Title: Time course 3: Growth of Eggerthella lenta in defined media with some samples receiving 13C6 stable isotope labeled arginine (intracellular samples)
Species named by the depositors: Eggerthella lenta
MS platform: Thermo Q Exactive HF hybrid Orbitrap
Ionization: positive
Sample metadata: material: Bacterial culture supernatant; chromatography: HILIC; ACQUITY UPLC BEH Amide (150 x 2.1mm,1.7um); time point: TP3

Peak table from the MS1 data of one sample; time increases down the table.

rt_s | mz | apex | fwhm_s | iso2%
67 | 99.014 | 2.7e5 | 5 | -
67 | 184.134 | 2.7e5 | 3 | -
67 | 228.160 | 2.6e5 | 2 | -
67 | 87.004 | 2.4e5 | 7 | -
67 | 95.049 | 2.3e5 | 12 | -
67 | 214.977 | 2.3e5 | 10 | -
67 | 100.510 | 2.1e5 | 7 | -
67 | 213.208 | 2.1e5 | 8 | -
67 | 164.136 | 1.8e5 | 8 | -
67 | 88.112 | 1.7e5 | 6 | -
67 | 160.970 | 1.5e5 | 7 | -
67 | 97.040 | 1.3e5 | 7 | -
68 | 221.175 | 6.8e5 | 2 | -
68 | 212.165 | 6.1e5 | 4 | -
68 | 181.026 | 4.4e5 | 2 | -
68 | 141.966 | 3.9e5 | 7 | -
68 | 128.071 | 2.9e5 | 9 | -
68 | 107.070 | 2.7e5 | 8 | -
68 | 77.037 | 1.8e5 | 12 | -
68 | 210.059 | 6.1e5 | 8 | -
68 | 223.155 | 4.5e5 | 3 | -
68 | 182.993 | 3.3e5 | 14 | -
68 | 105.045 | 3.2e5 | 10 | -
68 | 170.027 | 2.2e5 | 9 | -
68 | 166.098 | 2.1e5 | 2 | -
68 | 112.076 | 1.5e5 | 7 | -
68 | 141.970 | 1.4e5 | 15 | -
68 | 97.076 | 1.4e5 | 5 | -
69 | 90.055 | 4.3e5 | 14 | -
69 | 114.055 | 3.9e5 | 8 | -
69 | 120.081 | 2.9e5 | 14 | -
69 | 125.071 | 2.4e5 | 8 | -
69 | 184.989 | 1.7e5 | 4 | -
69 | 631.414 | 1.5e5 | 3 | -
69 | 144.066 | 1.4e5 | 4 | -
69 | 143.082 | 1.2e5 | 13 | -
69 | 104.071 | 1.2e5 | 17 | -
69 | 150.059 | 1.1e5 | 11 | -
69 | 145.014 | 9.5e4 | 10 | -
70 | 148.133 | 2.3e5 | 6 | -
70 | 198.149 | 2.1e5 | 2 | -
70 | 98.060 | 8.8e4 | 3 | -
70 | 216.160 | 2.1e5 | 2 | -
70 | 174.953 | 1.9e5 | 9 | -
70 | 146.987 | 1.3e5 | 24 | -
70 | 370.307 | 1.1e5 | 3 | -
71 | 355.877 | 3.8e5 | 5 | -
71 | 325.249 | 3.3e5 | 4 | -
71 | 286.274 | 3.0e5 | 8 | -
71 | 182.154 | 1.5e5 | 2 | -
71 | 501.807 | 1.3e5 | 4 | -
71 | 114.964 | 1.2e5 | 38 | -
71 | 183.983 | 1.2e5 | 3 | -
71 | 373.887 | 1.2e5 | 3 | -
71 | 394.908 | 9.7e4 | 3 | -
71 | 398.904 | 9.7e4 | 3 | -
71 | 245.114 | 6.4e4 | 3 | -
71 | 144.975 | 2.4e5 | 3 | -
71 | 133.927 | 1.1e5 | 8 | -
71 | 139.996 | 1.1e5 | 14 | -
71 | 70.942 | 9.5e4 | 17 | -
71 | 117.960 | 7.6e4 | 4 | -
71 | 247.865 | 7.5e4 | 8 | -
71 | 103.131 | 6.6e4 | 10 | -
71 | 190.123 | 6.5e4 | 3 | -
72 | 214.036 | 2.2e5 | 6 | -
72 | 651.680 | 1.5e5 | 5 | -
72 | 393.795 | 1.2e5 | 6 | -
72 | 537.727 | 9.4e4 | 5 | -
72 | 409.820 | 8.5e4 | 5 | -
72 | 197.980 | 7.8e4 | 6 | -
72 | 172.957 | 6.1e5 | 9 | -
72 | 299.913 | 5.7e5 | 6 | -
72 | 142.991 | 5.3e5 | 54 | -
72 | 327.919 | 4.4e5 | 6 | -
72 | 464.723 | 4.1e5 | 5 | -
72 | 137.000 | 3.9e5 | 21 | -
72 | 131.930 | 3.4e5 | 8 | -
72 | 224.012 | 3.3e5 | 39 | -
72 | 192.138 | 2.8e5 | 200 | -
72 | 405.825 | 2.8e5 | 6 | -
72 | 318.887 | 2.8e5 | 4 | -
72 | 378.813 | 2.6e5 | 4 | -
72 | 332.912 | 2.4e5 | 16 | -
72 | 505.750 | 2.3e5 | 5 | -
72 | 357.824 | 2.3e5 | 6 | -
72 | 144.976 | 2.1e5 | 26 | -
72 | 366.799 | 2.1e5 | 6 | -
72 | 306.902 | 1.9e5 | 6 | -
72 | 233.915 | 1.7e5 | 6 | -
72 | 71.971 | 1.7e5 | 8 | -
72 | 407.824 | 1.6e5 | 7 | -
72 | 235.914 | 1.5e5 | 6 | -
72 | 404.817 | 1.4e5 | 4 | -
72 | 536.728 | 1.4e5 | 6 | -
72 | 111.985 | 1.4e5 | 5 | -
72 | 143.981 | 1.4e5 | 6 | -
72 | 147.978 | 1.3e5 | 8 | -
72 | 169.977 | 1.2e5 | 9 | -
72 | 539.726 | 1.2e5 | 6 | -
72 | 155.974 | 1.2e5 | 8 | -
72 | 235.026 | 1.2e5 | 8 | -
72 | 110.522 | 1.1e5 | 7 | -
72 | 410.804 | 1.1e5 | 5 | -
72 | 127.968 | 1.1e5 | 19 | -
72 | 118.943 | 1.0e5 | 13 | -
72 | 314.850 | 1.0e5 | 16 | -
72 | 276.897 | 9.8e4 | 4 | -
72 | 363.790 | 9.3e4 | 4 | -
72 | 173.985 | 8.9e4 | 5 | -
72 | 437.815 | 8.1e4 | 2 | -
72 | 82.228 | 7.2e4 | 4 | -
72 | 82.229 | 6.9e4 | 4 | -
72 | 297.917 | 6.9e4 | 4 | -
73 | 200.996 | 6.0e5 | 6 | -
73 | 99.512 | 5.0e5 | 5 | -
73 | 157.974 | 5.0e5 | 28 | -
73 | 201.992 | 3.7e5 | 5 | -
73 | 160.965 | 3.6e5 | 6 | -
73 | 154.990 | 3.6e5 | 5 | -
73 | 129.959 | 2.6e5 | 27 | -
73 | 144.976 | 2.6e5 | 16 | -
73 | 125.972 | 2.5e5 | 14 | -
73 | 88.932 | 2.3e5 | 14 | -
73 | 432.823 | 2.3e5 | 6 | -
73 | 141.948 | 2.0e5 | 13 | -
73 | 336.803 | 1.8e5 | 5 | -
73 | 316.797 | 1.6e5 | 6 | -
73 | 147.952 | 1.5e5 | 11 | -
73 | 144.957 | 1.5e5 | 9 | -
73 | 226.012 | 1.4e5 | 5 | -
73 | 146.974 | 1.4e5 | 6 | -
73 | 190.979 | 1.4e5 | 5 | -
73 | 304.903 | 1.4e5 | 6 | -
73 | 141.929 | 1.3e5 | 6 | -
73 | 116.952 | 1.3e5 | 11 | -
73 | 109.023 | 1.3e5 | 4 | -
73 | 277.861 | 1.3e5 | 7 | -
73 | 391.796 | 1.2e5 | 8 | -
73 | 290.887 | 1.1e5 | 6 | -
73 | 540.725 | 1.1e5 | 4 | -
73 | 71.972 | 1.1e5 | 8 | -
73 | 302.916 | 1.0e5 | 4 | -
73 | 141.971 | 9.9e4 | 12 | -
73 | 259.894 | 9.6e4 | 6 | -
73 | 176.960 | 9.1e4 | 9 | -
73 | 582.658 | 7.8e4 | 4 | -
73 | 400.846 | 7.8e4 | 4 | -
73 | 116.974 | 6.5e4 | 5 | -
73 | 128.951 | 5.8e5 | 13 | -
73 | 158.949 | 4.3e5 | 6 | -
73 | 111.969 | 4.1e5 | 14 | -
73 | 275.233 | 2.5e5 | 3 | -
73 | 184.540 | 1.5e5 | 4 | -
73 | 313.929 | 1.4e5 | 20 | -
73 | 258.886 | 1.3e5 | 8 | -
73 | 115.979 | 1.2e5 | 6 | -
73 | 163.965 | 1.2e5 | 9 | -
73 | 400.822 | 1.2e5 | 8 | -
73 | 146.988 | 1.1e5 | 7 | -
73 | 177.980 | 1.1e5 | 7 | -
73 | 245.866 | 1.1e5 | 9 | -
73 | 390.838 | 9.9e4 | 4 | -
73 | 201.865 | 8.9e4 | 6 | -
73 | 337.121 | 7.8e4 | 15 | -
74 | 89.507 | 6.1e5 | 4 | -
74 | 112.956 | 4.4e5 | 30 | -
74 | 250.016 | 3.2e5 | 2 | -
74 | 99.014 | 2.2e5 | 3 | -
74 | 87.004 | 1.9e5 | 4 | -
74 | 131.974 | 1.4e5 | 37 | -
74 | 201.976 | 1.2e5 | 6 | -
74 | 122.964 | 1.1e5 | 5 | -
74 | 199.001 | 7.1e4 | 3 | -
74 | 214.017 | 4.7e5 | 3 | -
74 | 141.954 | 4.0e5 | 6 | -
74 | 111.020 | 3.8e5 | 5 | -
74 | 100.510 | 1.7e5 | 5 | -
74 | 400.973 | 1.5e5 | 4 | -
74 | 359.947 | 1.5e5 | 3 | -
74 | 118.968 | 1.2e5 | 8 | -
74 | 77.999 | 1.2e5 | 5 | -
74 | 90.507 | 1.0e5 | 4 | -
74 | 309.895 | 9.8e4 | 11 | -
74 | 144.963 | 8.6e4 | 9 | -
74 | 243.208 | 8.2e4 | 4 | -
75 | 163.991 | 2.5e5 | 5 | -
75 | 114.114 | 1.5e5 | 2 | -
75 | 120.104 | 1.5e5 | 20 | -
75 | 181.139 | 1.4e5 | 6 | -
75 | 368.794 | 8.6e4 | 8 | -
75 | 197.167 | 7.3e4 | 23 | -
75 | 227.176 | 5.5e5 | 3 | -
75 | 320.882 | 3.1e5 | 4 | -
75 | 114.085 | 1.9e5 | 11 | -
75 | 226.165 | 9.9e4 | 3 | -
75 | 212.129 | 8.5e4 | 5 | -
75 | 221.175 | 8.3e4 | 4 | -
76 | 101.079 | 1.9e5 | 333 | -
76 | 214.975 | 1.3e5 | 5 | -
76 | 744.511 | 6.5e4 | 5 | -
77 | 470.351 | 8.1e4 | 3 | -
77 | 115.097 | 7.2e4 | 2 | -
77 | 140.967 | 9.9e4 | 3 | -
77 | 788.537 | 9.9e4 | 6 | -
78 | 272.222 | 2.4e5 | 3 | -
78 | 98.060 | 8.9e4 | 17 | -
78 | 811.052 | 8.3e4 | 3 | -
78 | 228.105 | 7.2e4 | 5 | -
79 | 214.032 | 4.1e5 | 17 | -
79 | 223.155 | 2.3e5 | 4 | -
79 | 115.097 | 1.1e5 | 9 | -
79 | 74.093 | 1.1e5 | 19 | -
79 | 117.102 | 7.7e4 | 11 | -
79 | 75.094 | 7.3e4 | 6 | -
79 | 294.000 | 6.3e4 | 4 | -
79 | 220.133 | 5.4e4 | 8 | -
79 | 331.917 | 5.0e4 | 3 | -
80 | 183.001 | 9.5e4 | 14 | -
80 | 140.967 | 9.3e4 | 5 | -
80 | 117.074 | 7.8e4 | 12 | -
80 | 810.550 | 7.8e4 | 5 | -
80 | 220.170 | 7.1e4 | 116 | -
80 | 179.128 | 6.0e4 | 3 | -
80 | 187.981 | 5.8e4 | 4 | -
80 | 355.877 | 4.0e5 | 4 | -
80 | 339.137 | 3.8e5 | 3 | -
80 | 208.170 | 2.9e5 | 2 | -
80 | 291.999 | 2.7e5 | 3 | -
80 | 209.946 | 2.4e5 | 5 | -
80 | 464.891 | 2.0e5 | 3 | -
80 | 169.170 | 1.9e5 | 12 | -
80 | 248.978 | 1.6e5 | 4 | -
80 | 221.202 | 1.5e5 | 15 | -
80 | 115.959 | 1.5e5 | 3 | -
80 | 394.908 | 1.5e5 | 3 | -
80 | 152.144 | 1.5e5 | 21 | -
80 | 156.986 | 1.3e5 | 4 | -
80 | 224.989 | 1.1e5 | 36 | -
80 | 501.807 | 1.1e5 | 5 | -
80 | 98.014 | 8.8e4 | 5 | -
80 | 427.806 | 8.5e4 | 2 | -
80 | 249.976 | 8.4e4 | 2 | -
80 | 136.022 | 7.6e4 | 26 | -
80 | 196.184 | 7.5e4 | 4 | -
80 | 254.969 | 7.3e4 | 3 | -
80 | 227.957 | 7.3e4 | 2 | -
80 | 156.102 | 7.1e4 | 14 | -
80 | 78.042 | 6.7e4 | 30 | -
80 | 172.097 | 5.7e4 | 8 | -
80 | 113.749 | 5.4e4 | 6 | -
81 | 198.177 | 2.6e5 | 6 | -
81 | 373.887 | 1.3e5 | 4 | -
81 | 184.540 | 8.8e4 | 10 | -
81 | 196.119 | 8.2e4 | 17 | -
81 | 122.964 | 5.7e4 | 8 | -
81 | 99.055 | 4.9e4 | 6 | -
81 | 118.123 | 4.6e4 | 3 | -
81 | 96.081 | 2.7e5 | 14 | -
81 | 408.788 | 1.2e5 | 25 | -
81 | 97.965 | 9.0e4 | 4 | -
81 | 183.032 | 8.3e4 | 15 | -
81 | 328.091 | 7.2e4 | 7 | -
81 | 177.999 | 6.8e4 | 9 | -
81 | 187.152 | 6.2e4 | 4 | -
81 | 74.108 | 5.2e4 | 32 | -
82 | 214.067 | 3.2e5 | 15 | -
82 | 112.018 | 1.4e5 | 15 | -
82 | 140.127 | 1.4e5 | 39 | -
82 | 327.174 | 8.6e4 | 6 | -
82 | 144.993 | 7.7e4 | 17 | -
82 | 228.179 | 7.0e4 | 3 | -
82 | 303.273 | 5.3e4 | 5 | -
82 | 201.866 | 5.1e4 | 6 | -
82 | 214.034 | 3.3e5 | 5 | -
82 | 275.233 | 1.8e5 | 5 | -
82 | 326.093 | 1.8e5 | 5 | -
82 | 249.170 | 1.5e5 | 2 | -
82 | 141.929 | 1.2e5 | 4 | -
82 | 126.128 | 7.4e4 | 33 | -
82 | 141.999 | 7.2e4 | 27 | -
82 | 214.044 | 7.1e4 | 4 | -
82 | 186.168 | 6.0e4 | 16 | -
82 | 313.144 | 5.6e4 | 2 | -
84 | 141.954 | 3.7e5 | 6 | -
84 | 214.972 | 1.7e5 | 9 | -
84 | 99.014 | 1.2e5 | 3 | -
84 | 330.247 | 1.2e5 | 7 | -
84 | 174.149 | 1.0e5 | 4 | -
84 | 214.205 | 7.1e4 | 7 | -
84 | 181.170 | 7.1e4 | 24 | -
84 | 155.118 | 4.7e4 | 4 | -
84 | 228.232 | 4.5e4 | 3 | -
84 | 113.107 | 4.5e5 | 53 | -
84 | 300.898 | 1.9e5 | 54 | -
84 | 143.154 | 1.1e5 | 10 | -
84 | 449.815 | 9.6e4 | 12 | -
84 | 214.051 | 7.9e4 | 20 | -
84 | 135.114 | 7.6e4 | 11 | -
84 | 159.027 | 6.6e4 | 30 | -
84 | 142.435 | 5.6e4 | 12 | -
84 | 182.022 | 4.9e4 | 5 | -
84 | 158.998 | 4.5e4 | 5 | -
84 | 183.984 | 2.8e5 | 5 | -
84 | 197.168 | 1.1e5 | 7 | -
84 | 140.967 | 1.0e5 | 3 | -
84 | 110.522 | 7.9e4 | 29 | -
84 | 165.113 | 7.8e4 | 6 | -
84 | 505.750 | 7.3e4 | 5 | -
84 | 394.794 | 5.8e4 | 18 | -
85 | 173.128 | 5.8e4 | 12 | -
86 | 142.004 | 2.2e5 | 73 | -
86 | 325.249 | 1.9e5 | 4 | -
86 | 170.154 | 8.2e4 | 4 | -
86 | 97.973 | 8.1e4 | 5 | -
86 | 284.058 | 1.7e5 | 2 | -
86 | 151.097 | 5.2e4 | 7 | -
87 | 209.138 | 2.9e5 | 8 | -
87 | 214.064 | 1.9e5 | 7 | -
87 | 226.012 | 1.5e5 | 13 | -
87 | 214.119 | 1.5e5 | 8 | -
87 | 174.055 | 8.3e4 | 6 | -
87 | 285.290 | 6.4e4 | 13 | -
87 | 108.518 | 8.5e4 | 15 | -
87 | 288.199 | 7.3e4 | 10 | -
87 | 159.149 | 5.2e4 | 8 | -
87 | 141.485 | 5.1e4 | 6 | -
87 | 177.980 | 4.0e4 | 4 | -
88 | 99.014 | 1.2e5 | 3 | -
88 | 140.967 | 7.0e4 | 5 | -
88 | 313.144 | 5.6e4 | 9 | -
88 | 160.133 | 2.2e5 | 9 | -
88 | 228.008 | 7.6e4 | 43 | -
88 | 127.975 | 4.4e4 | 9 | -
89 | 184.134 | 2.9e5 | 3 | -
89 | 202.144 | 1.6e5 | 3 | -
89 | 536.728 | 7.0e4 | 11 | -
89 | 75.094 | 6.7e4 | 10 | -
89 | 175.087 | 6.3e4 | 7 | -
89 | 137.999 | 4.6e4 | 6 | -
89 | 156.138 | 4.2e4 | 3 | -
89 | 178.991 | 4.1e4 | 3 | -
90 | 214.116 | 1.7e5 | 25 | -
90 | 214.061 | 1.3e5 | 7 | -
90 | 161.092 | 1.0e5 | 8 | -
90 | 145.015 | 6.4e4 | 7 | -
90 | 253.165 | 5.4e4 | 4 | -
90 | 106.050 | 5.4e4 | 16 | -
90 | 137.964 | 4.7e4 | 3 | -
90 | 277.860 | 6.5e4 | 9 | -
91 | 99.014 | 1.2e5 | 2 | -
91 | 198.196 | 8.7e4 | 7 | -
91 | 217.098 | 7.0e4 | 26 | -
91 | 213.197 | 5.6e4 | 12 | -
91 | 172.097 | 4.7e4 | 6 | -
92 | 119.975 | 6.1e4 | 27 | -
92 | 196.219 | 6.1e4 | 5 | -
92 | 123.100 | 4.9e4 | 7 | -
92 | 404.816 | 4.4e4 | 5 | -
92 | 161.974 | 4.3e4 | 4 | -
92 | 97.040 | 1.3e5 | 9 | -
93 | 245.866 | 5.3e4 | 3 | -
93 | 368.794 | 5.2e4 | 5 | -
93 | 220.133 | 4.5e4 | 9 | -
93 | 154.967 | 1.2e5 | 42 | -
93 | 119.072 | 8.4e4 | 23 | -
93 | 140.967 | 8.0e4 | 4 | -
93 | 87.004 | 7.7e4 | 17 | -
93 | 390.798 | 6.5e4 | 14 | -
93 | 194.174 | 5.7e4 | 8 | -
94 | 199.144 | 1.0e5 | 4 | -
94 | 84.045 | 8.2e4 | 22 | -
94 | 117.102 | 7.6e4 | 50 | -
94 | 213.974 | 5.7e4 | 4 | -
94 | 159.149 | 4.5e4 | 8 | -
94 | 125.091 | 4.1e4 | 4 | -
94 | 183.030 | 9.4e4 | 10 | -
94 | 123.081 | 7.0e4 | 4 | -
94 | 104.959 | 6.2e4 | 38 | -
94 | 228.232 | 5.5e4 | 9 | -
94 | 206.067 | 4.5e4 | 4 | -
95 | 200.972 | 1.4e5 | 42 | -
95 | 214.059 | 1.2e5 | 8 | -
95 | 198.174 | 9.3e4 | 7 | -
95 | 97.965 | 8.1e4 | 31 | -
95 | 357.348 | 7.9e4 | 9 | -
95 | 178.159 | 7.8e4 | 39 | -
95 | 316.797 | 5.4e4 | 15 | -
95 | 145.170 | 5.0e4 | 6 | -
95 | 198.149 | 4.5e5 | 7 | -
95 | 302.269 | 4.0e5 | 13 | -
95 | 195.157 | 3.8e5 | 348 | -
95 | 272.295 | 3.1e5 | 20 | -
95 | 214.030 | 3.0e5 | 10 | -
95 | 226.217 | 2.6e5 | 332 | -
95 | 211.200 | 2.2e5 | 48 | -
95 | 168.158 | 1.8e5 | 47 | -
95 | 326.379 | 1.7e5 | 3 | -
95 | 354.932 | 1.4e5 | 42 | -
95 | 183.001 | 1.2e5 | 8 | -
